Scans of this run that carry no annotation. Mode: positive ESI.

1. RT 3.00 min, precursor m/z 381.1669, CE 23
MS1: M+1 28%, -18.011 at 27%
strong (>30%): 381.1674
medium (5-30%): 202.0887 260.8667 205.8841 152.0859

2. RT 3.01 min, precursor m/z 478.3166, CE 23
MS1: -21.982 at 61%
strong (>30%): 478.3145 154.1654 138.8507 296.8830 138.9523

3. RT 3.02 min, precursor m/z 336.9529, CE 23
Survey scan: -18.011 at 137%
strong (>30%): 304.9278 165.8458 269.8674

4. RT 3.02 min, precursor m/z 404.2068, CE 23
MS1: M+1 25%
strong (>30%): 277.9857 70.8556 55.3582 52.6051 134.0240 80.6959 159.6412 71.4877 51.1034

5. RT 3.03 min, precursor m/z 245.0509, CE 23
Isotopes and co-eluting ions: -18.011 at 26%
strong (>30%): 231.0346
medium (5-30%): 241.9785 74.9013 108.1055

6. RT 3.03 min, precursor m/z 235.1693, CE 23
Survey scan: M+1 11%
strong (>30%): 235.1692
weak (<5%): 218.1071

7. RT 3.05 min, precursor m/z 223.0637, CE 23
strong (>30%): 223.0635
medium (5-30%): 95.0040 113.8681 111.8515 145.8585

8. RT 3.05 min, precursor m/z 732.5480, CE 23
strong (>30%): 80.9479 665.1003 322.0001 113.0337 606.0548 408.3106 345.3781

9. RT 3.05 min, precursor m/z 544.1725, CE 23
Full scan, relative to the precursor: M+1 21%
strong (>30%): 222.0173 189.8053 209.7618 76.8846

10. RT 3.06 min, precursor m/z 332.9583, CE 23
strong (>30%): 332.9577
medium (5-30%): 305.0172 318.9420 160.0885 98.0095 88.9680 51.0729

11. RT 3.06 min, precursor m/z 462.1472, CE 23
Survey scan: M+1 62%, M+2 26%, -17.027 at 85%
strong (>30%): 178.8023 343.1628 217.8779 280.7032 201.0701

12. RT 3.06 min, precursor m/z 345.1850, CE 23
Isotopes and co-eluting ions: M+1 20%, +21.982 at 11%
strong (>30%): 202.0655 54.9264 159.8580 238.2706

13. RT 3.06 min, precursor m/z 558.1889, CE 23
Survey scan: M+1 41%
strong (>30%): 60.0865 97.0244 126.8278 413.8090 431.4183 92.0215

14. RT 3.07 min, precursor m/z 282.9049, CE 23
strong (>30%): 168.1154

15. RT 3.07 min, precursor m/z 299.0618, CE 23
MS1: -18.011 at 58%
strong (>30%): 299.0618 93.0529

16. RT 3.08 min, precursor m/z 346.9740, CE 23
strong (>30%): 346.9741 305.0171
medium (5-30%): 291.0001 141.9343 50.0026 334.0941 296.0747 181.9389

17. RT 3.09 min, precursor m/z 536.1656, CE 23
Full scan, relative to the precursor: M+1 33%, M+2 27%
strong (>30%): 299.0623 415.0385
medium (5-30%): 392.9932 281.0505 514.6249 503.1066 527.5245 380.0047

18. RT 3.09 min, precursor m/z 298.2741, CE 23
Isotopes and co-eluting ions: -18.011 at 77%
strong (>30%): 298.2760 136.9985 103.0181 248.2970 146.8586 254.1115 93.1241 241.0419

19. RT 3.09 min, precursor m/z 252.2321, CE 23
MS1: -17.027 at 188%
strong (>30%): 252.2324
medium (5-30%): 178.0496

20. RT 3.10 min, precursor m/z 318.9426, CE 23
strong (>30%): 305.0174
medium (5-30%): 318.9422 275.0071 239.8453 102.8483 55.8903 250.0871 302.1012

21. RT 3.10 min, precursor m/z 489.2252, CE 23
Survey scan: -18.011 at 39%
strong (>30%): 489.2260
medium (5-30%): 354.6606 399.0298 418.9319 205.0422 400.9852 461.3849 124.0349 145.1517

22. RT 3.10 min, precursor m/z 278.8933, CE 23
strong (>30%): 115.1016 203.8322 154.1475 117.1355 133.1626 181.1025 177.9201

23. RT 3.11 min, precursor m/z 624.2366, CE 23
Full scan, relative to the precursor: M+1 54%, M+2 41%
strong (>30%): 221.0855 488.8189 583.8300 209.0837 120.1557 587.3302 314.6616

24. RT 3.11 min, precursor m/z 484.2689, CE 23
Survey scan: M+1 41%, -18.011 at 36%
strong (>30%): 369.2574 105.9656 117.8825 152.9085 138.1192 74.8981 337.7164 397.0763 113.0866 90.9014

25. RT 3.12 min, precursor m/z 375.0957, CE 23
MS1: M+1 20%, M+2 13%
strong (>30%): 291.0017 276.9868
medium (5-30%): 238.1435 81.0740 363.3579 362.1508 171.1363 66.0140

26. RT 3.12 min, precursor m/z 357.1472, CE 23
strong (>30%): 357.1473
medium (5-30%): 202.0888 265.7234 130.9109 51.0537 75.9616

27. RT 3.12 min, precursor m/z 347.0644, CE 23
strong (>30%): 291.0019 305.0170 335.7907 93.9337 111.9747 56.9876 227.2388 77.9745

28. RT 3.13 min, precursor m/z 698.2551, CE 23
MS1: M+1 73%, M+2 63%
strong (>30%): 295.1034 221.0846 369.1217 202.0887 80.9479 438.4704 226.2848 239.0953 317.8957 185.9884 416.2614

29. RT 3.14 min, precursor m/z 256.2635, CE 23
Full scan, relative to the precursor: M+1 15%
strong (>30%): 256.2634

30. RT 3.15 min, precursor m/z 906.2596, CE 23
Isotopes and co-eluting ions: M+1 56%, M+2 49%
strong (>30%): 355.0699 430.0922 203.0700 203.2404

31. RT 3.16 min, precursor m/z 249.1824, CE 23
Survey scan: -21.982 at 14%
strong (>30%): 249.1832
medium (5-30%): 215.0116 148.8462
weak (<5%): 130.1233

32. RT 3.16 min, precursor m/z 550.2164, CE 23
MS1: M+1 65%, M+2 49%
strong (>30%): 348.8699 124.9622 229.2732 252.3075 124.0232

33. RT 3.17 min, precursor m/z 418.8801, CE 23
strong (>30%): 380.7318 336.2011 298.7090 110.8822 322.0149 326.4024 292.7861

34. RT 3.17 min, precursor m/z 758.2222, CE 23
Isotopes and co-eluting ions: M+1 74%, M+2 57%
strong (>30%): 299.0614 429.0883 503.1064 355.0702 415.0362 359.0283
medium (5-30%): 239.0942 281.0507 80.9479 221.0835 341.0180 225.0431 167.0555 149.0447 295.1031 82.9452 224.8800 663.3801
weak (<5%): 276.3171

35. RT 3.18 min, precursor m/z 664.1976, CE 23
strong (>30%): 133.0859 647.4395 403.4146 456.3695 402.0373 418.9509 97.8823 82.0214 74.0781

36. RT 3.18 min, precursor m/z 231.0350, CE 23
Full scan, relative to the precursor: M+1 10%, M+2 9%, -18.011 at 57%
strong (>30%): 231.0347 217.0196
medium (5-30%): 123.1204 148.8171 145.0675

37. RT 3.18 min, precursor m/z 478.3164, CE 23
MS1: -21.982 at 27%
strong (>30%): 184.1074 431.3678 110.8597 177.8306 159.1447 167.1951 399.3662

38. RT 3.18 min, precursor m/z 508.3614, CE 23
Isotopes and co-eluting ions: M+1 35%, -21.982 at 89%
strong (>30%): 508.3612
medium (5-30%): 482.8593 421.6523 277.1940 317.7218 400.1055 172.9417 149.9827 216.7554 60.0877

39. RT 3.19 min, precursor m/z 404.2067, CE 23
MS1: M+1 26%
strong (>30%): 284.9141 299.8656 62.0259 233.0759 106.9237 276.2620 127.9647

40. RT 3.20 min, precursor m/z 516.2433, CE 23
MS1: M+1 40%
strong (>30%): 516.2427
medium (5-30%): 60.0651 370.8832 365.3277 245.8791 85.0362 72.9658 165.9713 147.8176

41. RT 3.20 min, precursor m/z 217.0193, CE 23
strong (>30%): 217.0199 203.0041
medium (5-30%): 141.9915 199.0096 158.9763 72.0751 77.0102 155.0699 49.9817

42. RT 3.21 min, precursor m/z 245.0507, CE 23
strong (>30%): 231.0350 125.9444 193.1972

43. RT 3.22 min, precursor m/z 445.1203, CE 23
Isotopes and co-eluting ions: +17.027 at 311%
strong (>30%): 359.0288 128.0284 59.9119 60.9896 268.0441 429.0921 228.1269 120.0315 103.8491 336.3230 76.0018

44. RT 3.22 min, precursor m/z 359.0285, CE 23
strong (>30%): 117.2544 59.8531 239.5860 213.9850 118.4104 103.8924 58.2374 207.5995 55.8013 51.4415

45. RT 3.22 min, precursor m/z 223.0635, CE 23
strong (>30%): 223.0637
medium (5-30%): 130.9779 110.1467 79.0462 61.0914

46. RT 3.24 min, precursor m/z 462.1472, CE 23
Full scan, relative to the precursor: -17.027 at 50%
strong (>30%): 60.0200 74.1002 50.6440 63.5424 64.2325 353.0049

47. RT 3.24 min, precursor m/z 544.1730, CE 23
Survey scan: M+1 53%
strong (>30%): 476.4914 305.2306 68.0611 73.0889 177.0937 58.9646 257.2118 73.9252

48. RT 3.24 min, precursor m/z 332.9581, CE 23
strong (>30%): 332.9569
medium (5-30%): 107.0949 297.0894 305.0161

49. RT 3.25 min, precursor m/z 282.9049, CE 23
strong (>30%): 65.0425 240.7497 228.8789

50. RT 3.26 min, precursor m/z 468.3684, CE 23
strong (>30%): 184.0732 280.2632 263.2370 468.3698
medium (5-30%): 450.2972 458.8541 57.0400 296.0683 104.1068 106.0337 425.9897 460.2497 245.2256

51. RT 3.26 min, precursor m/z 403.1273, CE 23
strong (>30%): 276.9857 294.9968
medium (5-30%): 189.8875 250.9285 221.1014 372.7877 71.9940 243.9524

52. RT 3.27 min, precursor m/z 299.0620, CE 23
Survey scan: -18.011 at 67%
strong (>30%): 62.0887 246.0322

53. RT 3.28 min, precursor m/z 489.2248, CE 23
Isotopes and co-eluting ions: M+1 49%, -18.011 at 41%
strong (>30%): 489.2249
medium (5-30%): 242.1843 92.1021 199.8092 226.0653

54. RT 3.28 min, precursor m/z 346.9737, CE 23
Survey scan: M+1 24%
strong (>30%): 346.9734 305.0166 340.7202 154.9954 159.9122
medium (5-30%): 51.0400 79.0153

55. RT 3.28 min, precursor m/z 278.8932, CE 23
strong (>30%): 159.1796 147.9838

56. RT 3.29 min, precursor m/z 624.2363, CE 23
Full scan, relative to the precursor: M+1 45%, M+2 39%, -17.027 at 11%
strong (>30%): 295.1024 82.0560 409.3199 88.8828 407.0461 436.7537 551.1040 603.8919 154.8174

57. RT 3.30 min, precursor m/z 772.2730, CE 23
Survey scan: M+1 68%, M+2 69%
strong (>30%): 80.9478 295.1031 547.7168 237.7425 211.8417 231.7652 170.2207 124.8803 427.3689 92.1148

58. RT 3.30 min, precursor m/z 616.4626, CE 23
strong (>30%): 471.7473 393.3226 109.8444 100.8564 357.1671 225.9384 164.0258 336.3389 102.8859

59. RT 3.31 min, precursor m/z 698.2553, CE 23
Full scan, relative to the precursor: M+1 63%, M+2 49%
strong (>30%): 295.1029 239.0955 369.1233 221.0847 223.9620 326.8043 244.9006 308.8377

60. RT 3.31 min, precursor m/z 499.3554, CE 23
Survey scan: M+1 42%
strong (>30%): 184.0730
medium (5-30%): 444.9169 448.0376 158.8618

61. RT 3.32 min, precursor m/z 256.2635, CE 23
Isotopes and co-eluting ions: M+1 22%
strong (>30%): 256.2633

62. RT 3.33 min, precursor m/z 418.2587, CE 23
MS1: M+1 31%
strong (>30%): 209.0074 294.9281 254.9703 342.9294

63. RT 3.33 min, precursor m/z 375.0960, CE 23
strong (>30%): 291.0025
medium (5-30%): 76.9241 145.0725 165.1619 146.8184 364.3241 170.1712

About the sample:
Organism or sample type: Homo sapiens
Acquired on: Thermo Orbitrap Exploris 240
Material: cultured fibroblast cells
Strain: HFF-hTERT fibroblasts
Treatment: mock infection
Time: 72 hours post infection
This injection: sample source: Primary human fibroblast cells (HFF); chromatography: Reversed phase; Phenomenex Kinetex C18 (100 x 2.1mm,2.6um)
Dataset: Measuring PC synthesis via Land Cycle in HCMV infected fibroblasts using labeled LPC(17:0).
